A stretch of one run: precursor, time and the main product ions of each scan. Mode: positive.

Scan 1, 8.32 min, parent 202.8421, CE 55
56.077:26 60.954:29 70.066:29 75.920:34 84.081:73 120.045:57 130.065:31 132.024:31 178.078:100 179.086:59

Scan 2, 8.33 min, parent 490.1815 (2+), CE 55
70.066:4 120.015:1 165.070:1 178.078:37 179.086:100 180.089:13 254.103:1 255.087:1

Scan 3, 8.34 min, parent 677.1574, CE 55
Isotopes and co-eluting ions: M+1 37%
70.066:4 86.097:2 129.103:3 165.070:74 166.079:13 178.078:38 179.086:100 180.089:11 181.065:6 186.008:2 204.018:3 223.021:9 239.016:33 240.019:2 243.011:2 252.995:4 255.010:9 257.026:2 264.011:39 264.045:2 265.014:3 268.029:3 268.990:21 269.026:36 270.030:3 271.005:9 276.011:2 280.042:3 282.021:11 287.000:8 292.006:3 292.043:5 294.021:8 304.860:2 304.883:2 305.038:7

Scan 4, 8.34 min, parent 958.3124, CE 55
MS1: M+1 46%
97.008:2 120.024:7 122.040:5 132.024:47 134.039:9 143.040:1 148.019:1 150.034:10 157.055:4 158.039:4 159.071:31 162.034:2 166.029:1 173.050:4 175.030:2 175.066:5 176.050:2 178.078:35 179.086:100 180.089:9 185.050:4 203.061:2 255.087:1 280.082:2 281.084:2

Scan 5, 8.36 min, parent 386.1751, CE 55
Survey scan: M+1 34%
84.081:1 104.908:1 105.070:7 116.002:2 121.065:2 130.018:2 146.072:2 155.050:3 165.070:10 169.064:1 172.065:1 173.060:1 177.070:2 178.078:95 179.086:100 180.089:11 181.076:2 184.065:5 190.075:3 197.060:2 199.076:2 201.091:36 202.075:4 202.094:2 215.071:1 215.949:2 217.086:1 219.102:11 225.969:4 227.070:4 227.082:3 239.016:4 242.118:2 245.081:7 271.005:2 304.870:2

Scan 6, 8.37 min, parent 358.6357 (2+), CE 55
136.062:20 137.065:1 138.034:1 163.030:3 164.023:1 178.078:43 179.086:100 180.089:11 181.040:1 184.065:3 201.092:1 202.075:2 204.295:1 227.070:5 245.081:7 268.097:1 304.870:1 316.118:1

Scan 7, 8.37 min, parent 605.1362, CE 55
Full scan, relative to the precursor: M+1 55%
56.966:2 70.066:42 84.081:1 86.097:2 110.072:2 116.071:1 127.087:2 164.023:4 165.070:57 166.079:8 178.078:40 179.086:100 180.089:10 181.065:3 182.034:2 223.021:4 237.037:1 239.015:25 240.019:2 243.011:2 252.995:3 255.011:5 264.011:22 265.014:3 268.990:14 269.026:19 270.030:2 271.005:6 276.011:2 280.042:2 282.021:5 287.000:5 292.007:2 292.043:3 294.021:3 305.037:4

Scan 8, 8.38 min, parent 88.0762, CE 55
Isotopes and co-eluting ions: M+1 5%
66.085:1 70.066:1 88.076:100

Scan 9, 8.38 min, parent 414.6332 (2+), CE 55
60.976:1 97.992:2 100.992:1 128.002:5 128.986:1 133.863:1 146.013:3 164.023:20 165.027:1 178.078:43 179.086:100 180.089:12 182.034:9 187.040:1 190.002:3 204.212:2 204.223:1 208.013:3 223.044:1 241.054:3 253.054:4 254.057:1 255.033:3 259.064:1 271.064:4 273.044:5 292.414:1 304.879:3 312.091:4 350.070:3 368.080:2 710.788:1

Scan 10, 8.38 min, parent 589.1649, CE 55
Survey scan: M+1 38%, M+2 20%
56.966:38 100.992:17 110.976:4 119.002:9 128.986:16 146.997:31 165.007:5 170.013:5 178.078:21 179.086:48 180.089:4 190.002:29 208.013:28 213.018:5 223.043:10 241.054:83 242.057:5 253.054:44 255.033:33 259.064:29 264.070:9 266.049:4 271.028:10 271.064:40 273.043:100 274.047:7 276.070:6 278.049:6 284.059:7 291.054:19 294.080:8 296.060:13 304.868:4 338.070:5 350.070:4 368.081:6

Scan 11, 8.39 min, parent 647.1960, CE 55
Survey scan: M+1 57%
56.966:1 97.008:2 120.024:9 122.040:6 131.040:1 132.024:44 134.039:9 150.034:9 157.055:2 158.039:3 159.071:23 162.034:2 166.029:1 173.050:2 175.030:1 175.066:3 176.014:1 176.050:2 177.070:1 178.078:57 179.086:100 180.089:9 185.050:3 203.061:1 241.053:3 253.053:1 255.034:1 273.043:2

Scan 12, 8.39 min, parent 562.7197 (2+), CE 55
84.960:2 165.070:6 178.078:34 179.086:100 180.089:12 190.003:1 239.016:2 241.054:4 253.054:2 255.033:1 259.064:1 264.011:3 268.990:2 269.026:3 271.064:3 273.044:4 281.049:2 281.118:4 291.055:1 299.060:1 299.128:9 317.138:1 322.143:1 324.123:9 325.126:1 342.134:11 343.137:1 347.139:3 360.144:1 365.150:1 368.081:1

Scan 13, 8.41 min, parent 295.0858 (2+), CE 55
56.966:17 97.992:4 99.971:4 100.991:1 109.992:1 116.002:1 117.982:3 128.002:7 128.986:2 135.992:1 146.013:7 146.997:1 164.023:22 177.070:2 178.078:79 179.086:100 180.089:9 182.034:10 187.039:3 190.003:2 202.059:8 208.014:3 223.044:3 241.054:15 253.054:3 255.033:6 259.064:4 271.029:1 271.064:4 273.044:16 291.055:3 304.861:2 304.882:3 312.092:2 350.072:2 368.082:1

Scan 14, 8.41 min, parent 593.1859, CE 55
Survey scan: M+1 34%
70.066:2 96.024:2 97.008:2 104.029:2 120.024:6 122.003:4 122.040:15 124.019:7 131.040:4 132.024:38 140.014:4 145.019:2 145.055:2 147.035:7 148.019:1 149.050:30 150.035:3 155.040:3 163.029:1 165.045:3 166.030:1 175.029:2 178.078:49 179.086:100 180.089:7 193.040:1

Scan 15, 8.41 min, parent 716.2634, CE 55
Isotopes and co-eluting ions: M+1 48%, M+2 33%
56.966:40 100.991:19 119.002:11 128.986:21 146.997:36 178.078:25 179.086:52 184.065:30 190.002:42 201.091:33 202.075:26 208.013:33 213.019:7 219.102:10 223.043:15 227.070:58 241.054:90 245.081:89 250.086:8 253.054:62 255.033:38 259.064:26 263.092:10 264.069:10 268.097:14 271.029:8 271.064:56 273.043:100 276.070:8 284.060:8 291.054:19 294.080:12 296.059:17 338.070:11 350.070:12 368.081:16

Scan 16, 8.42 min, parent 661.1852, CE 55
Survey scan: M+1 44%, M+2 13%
56.966:40 100.991:17 110.976:6 119.002:9 128.986:20 146.997:31 162.008:4 165.007:4 178.078:13 179.086:34 180.089:4 190.002:37 208.013:30 213.018:6 223.043:11 241.054:88 242.057:5 253.054:55 255.033:34 259.064:26 264.070:8 266.049:5 271.029:9 271.064:50 273.043:100 274.047:6 276.070:5 278.049:5 284.059:7 291.054:19 294.080:8 296.059:12 338.070:9 350.070:10 356.081:4 368.081:11

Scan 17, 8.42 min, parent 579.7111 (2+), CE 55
84.081:2 117.982:1 120.081:2 135.035:2 177.070:1 178.078:46 179.086:100 180.089:14 187.003:1 190.003:2 241.054:5 242.058:1 253.054:3 254.058:2 255.033:1 259.064:2 260.047:1 271.064:4 272.068:2 273.043:5 274.046:2 296.060:1 297.092:4 315.102:15 316.105:2 332.129:1 333.113:3 340.097:11 341.101:2 350.071:1 358.108:17 359.111:2 368.082:1 381.124:4

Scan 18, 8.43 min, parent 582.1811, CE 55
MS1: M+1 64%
70.066:1 78.014:2 84.081:3 96.024:12 97.008:4 119.040:2 122.003:2 140.014:2 165.009:28 178.078:53 179.086:100 180.089:11 183.019:30 188.025:5 207.756:1 304.865:1 304.882:1 315.101:1

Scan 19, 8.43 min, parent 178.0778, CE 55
177.070:2 178.077:100

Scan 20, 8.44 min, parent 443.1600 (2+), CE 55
130.065:13 132.045:9 157.076:7 158.060:27 159.064:2 162.055:1 175.087:22 176.090:1 178.078:36 179.086:100 180.089:9 186.055:1 201.091:2 280.082:2

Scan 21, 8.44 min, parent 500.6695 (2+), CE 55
84.081:2 86.061:1 91.055:3 92.058:1 100.076:2 116.071:1 120.081:8 121.085:4 132.066:2 136.076:2 157.017:2 174.044:2 175.028:10 175.087:1 176.091:1 178.078:42 179.086:100 180.089:21 181.092:5 182.013:1 193.039:3 198.044:1 200.023:17 202.638:2 208.014:1 218.034:11 223.039:3 241.053:3 253.054:2 271.064:2 273.043:2 304.866:2 350.071:1 368.081:1 378.101:2

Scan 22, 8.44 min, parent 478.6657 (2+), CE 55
84.081:1 90.056:1 130.035:2 165.070:2 173.041:2 178.078:35 179.086:100 180.089:13 255.086:2 271.065:1 273.044:1 280.082:8 281.086:1 298.093:1 352.104:2

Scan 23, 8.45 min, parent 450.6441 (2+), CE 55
72.081:2 84.912:1 100.992:1 127.087:2 128.986:1 146.997:1 164.023:4 178.078:43 179.086:100 180.089:15 182.034:3 183.150:1 190.002:7 201.091:1 202.075:1 203.586:1 203.597:3 208.013:5 211.144:2 223.044:1 227.071:2 241.053:7 245.081:2 253.054:7 254.057:1 255.034:3 259.064:2 271.064:8 272.067:1 273.044:6 291.054:1 296.060:1 304.879:2 338.070:2 350.070:5 368.080:5

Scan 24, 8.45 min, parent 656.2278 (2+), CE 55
112.076:3 115.087:2 127.087:2 128.107:3 129.103:7 145.134:2 155.118:3 156.102:1 171.113:3 173.120:1 175.028:4 178.078:41 179.086:100 180.089:18 181.092:2 193.039:1 200.023:9 218.034:7 223.038:1 241.053:2 270.308:1 271.064:1 286.300:2 298.302:2 299.128:2 314.118:2 315.102:3 324.124:2 332.129:3 340.097:3 342.135:2 358.108:4 378.103:1

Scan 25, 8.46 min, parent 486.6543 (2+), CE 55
90.056:3 100.992:3 110.976:2 128.002:1 128.986:4 146.997:4 164.024:2 178.078:47 179.086:100 180.089:12 182.034:1 190.003:8 202.325:5 202.337:1 208.013:8 223.044:2 241.054:13 253.054:11 255.033:5 259.064:5 271.028:2 271.064:12 272.067:1 273.044:17 284.060:2 291.055:3 294.080:2 296.061:3 304.868:4 307.065:2 338.071:3 350.070:6 351.074:1 356.081:1 368.081:10 369.087:2

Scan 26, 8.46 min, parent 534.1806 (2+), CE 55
128.002:2 146.013:2 164.023:8 178.078:38 179.086:100 180.089:13 182.034:4 187.039:1 190.002:2 202.845:2 202.857:5 208.013:2 241.054:3 253.053:4 271.064:3 273.044:3 284.060:1 304.863:2 304.884:1 312.091:3 330.102:1 350.071:1 368.081:2 383.223:1 391.096:1

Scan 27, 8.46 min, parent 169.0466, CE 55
56.966:100 65.966:41 70.066:88 98.061:61 99.971:44 101.955:41 117.982:73 153.198:37

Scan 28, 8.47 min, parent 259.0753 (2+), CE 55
56.966:4 66.040:1 68.560:1 71.388:1 92.693:1 99.971:7 117.982:4 120.081:1 135.992:2 177.071:2 178.078:93 179.086:100 180.089:12 207.140:2 223.044:4 237.022:2 241.054:21 242.057:3 253.054:8 254.057:2 255.033:14 256.038:1 264.068:1 271.028:3 271.064:9 272.068:2 273.044:20 274.047:3 291.054:5 296.060:2 304.869:1

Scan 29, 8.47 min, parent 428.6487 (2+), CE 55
60.057:2 81.071:1 84.081:1 105.070:2 133.065:10 156.034:3 157.018:2 174.044:16 175.028:8 178.078:46 179.086:100 180.089:16 182.013:2 190.029:7 192.055:9 193.039:3 197.060:4 200.023:15 205.113:2 207.109:1 207.120:1 218.034:11 223.040:3 233.035:4 241.050:1 251.045:1 320.987:1 378.102:2

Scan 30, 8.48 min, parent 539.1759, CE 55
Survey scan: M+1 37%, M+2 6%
70.066:1 78.014:1 96.024:9 97.008:3 122.003:5 130.066:3 140.014:5 165.009:27 177.070:1 178.078:48 179.086:100 180.089:9 183.019:23 188.025:2 202.800:2 274.102:1 304.877:1

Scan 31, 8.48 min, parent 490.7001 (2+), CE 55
70.066:3 165.070:1 178.078:42 179.086:100 180.089:15 281.117:1 298.144:1 299.128:3 324.124:3 342.134:3

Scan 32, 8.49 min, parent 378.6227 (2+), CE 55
56.966:7 68.607:1 68.636:1 99.971:3 117.982:3 135.992:1 157.017:6 175.028:26 178.078:46 179.086:100 180.089:10 182.013:1 193.039:9 198.044:2 200.023:17 201.027:2 218.034:13 223.041:3 233.128:1 241.053:11 242.056:2 253.054:10 254.058:2 255.033:4 259.064:3 271.064:14 272.067:2 273.043:14 274.046:1 288.395:1 291.055:2 296.060:2 304.867:5 491.132:1 614.167:1 671.238:1

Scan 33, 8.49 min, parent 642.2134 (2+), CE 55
120.081:1 128.986:1 146.997:3 164.024:1 178.078:45 179.086:100 180.089:13 190.002:5 203.889:3 208.013:4 208.029:1 241.054:7 253.054:8 255.033:2 259.065:2 271.064:8 273.044:9 291.055:2 294.081:2 296.060:2 304.881:1 338.070:2 350.071:5 351.074:1 356.081:1 368.081:8 369.085:1 391.097:2

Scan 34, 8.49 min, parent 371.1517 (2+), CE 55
69.071:1 72.082:2 81.070:2 84.082:1 86.097:5 87.100:2 98.061:1 102.092:2 112.076:2 115.087:1 120.058:5 129.103:5 130.106:3 130.114:2 131.117:2 165.070:1 173.120:1 174.123:1 178.078:57 179.086:100 180.089:35 181.093:3 245.081:1 281.117:5 283.263:2 298.144:5 299.128:11 299.146:1 300.132:1 316.154:3 317.139:2 322.144:1 324.124:8 342.134:8 343.136:1 347.138:1

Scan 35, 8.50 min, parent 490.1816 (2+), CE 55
70.066:3 178.078:41 179.086:100 180.089:11 255.087:1 298.144:2 299.128:3 324.124:2 342.134:4

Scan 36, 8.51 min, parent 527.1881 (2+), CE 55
84.082:2 122.040:2 132.024:7 147.035:2 149.050:7 165.009:2 165.046:1 165.070:1 175.029:1 177.070:1 178.078:54 179.086:100 180.089:15 183.020:1 193.041:1 202.103:4 280.083:1 281.117:2 299.128:5 304.862:2 304.884:1 324.123:4 342.134:4

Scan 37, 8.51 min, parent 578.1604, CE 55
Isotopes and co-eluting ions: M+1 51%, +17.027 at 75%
56.966:5 61.044:1 70.066:4 81.103:1 84.081:2 99.971:4 117.981:8 135.035:2 135.992:5 140.997:1 174.044:1 175.028:2 178.078:54 179.086:100 180.089:11 200.024:2 218.034:3 223.043:4 241.054:32 242.058:2 253.054:12 255.033:10 259.064:9 264.070:4 271.028:3 271.065:13 273.044:36 274.047:3 276.071:2 278.049:2 282.080:1 291.054:9 294.080:2 296.060:4 297.089:1 299.129:3

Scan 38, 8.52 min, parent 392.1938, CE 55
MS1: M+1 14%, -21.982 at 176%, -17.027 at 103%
55.055:2 56.966:7 57.071:2 67.055:2 71.086:2 81.071:3 91.055:2 93.071:2 95.086:2 105.071:3 107.086:2 119.086:3 128.986:2 131.086:2 133.102:2 145.101:2 147.117:2 149.024:19 150.027:2 159.117:2 165.070:10 169.123:3 178.078:60 179.086:100 180.089:16 190.002:2 210.115:2 241.054:7 242.057:5 253.054:2 254.058:2 255.033:2 256.037:2 273.044:6 274.047:5 324.124:2

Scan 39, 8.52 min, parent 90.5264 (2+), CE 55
56.520:13 56.782:13 56.966:15 59.082:13 65.039:15 68.368:16 68.953:38 72.938:20 74.281:13 74.334:13 80.404:15 84.445:19 92.351:16 113.964:100 115.965:33 131.974:34 149.707:13 154.046:14

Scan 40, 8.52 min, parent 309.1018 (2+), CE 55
56.966:6 58.066:1 68.332:1 74.146:1 77.399:1 81.071:2 145.050:2 154.908:8 156.034:3 157.018:3 165.070:2 167.086:2 174.044:22 175.028:14 177.070:2 178.078:78 179.086:100 180.089:14 181.093:1 182.013:1 192.054:10 193.038:6 197.060:3 197.914:8 200.023:16 202.108:2 206.711:1 218.034:13 223.040:2 241.053:2 273.045:2 304.879:2 320.986:5 378.102:1 583.716:1 591.174:1

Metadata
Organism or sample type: Bacteroides thetaiotaomicron
Instrument: Thermo Q-Exactive HF
Method: Fmoc-derivatization-LC-HRMS
Strain: ATCC 29148
Time: 24 h
Treatment: 13C-labelled inulin tracer
Material: microbial cells
Data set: Investigation of polyamine biosynthesis and metabolism in gut microbiome by stale isotope resolved metabolomics
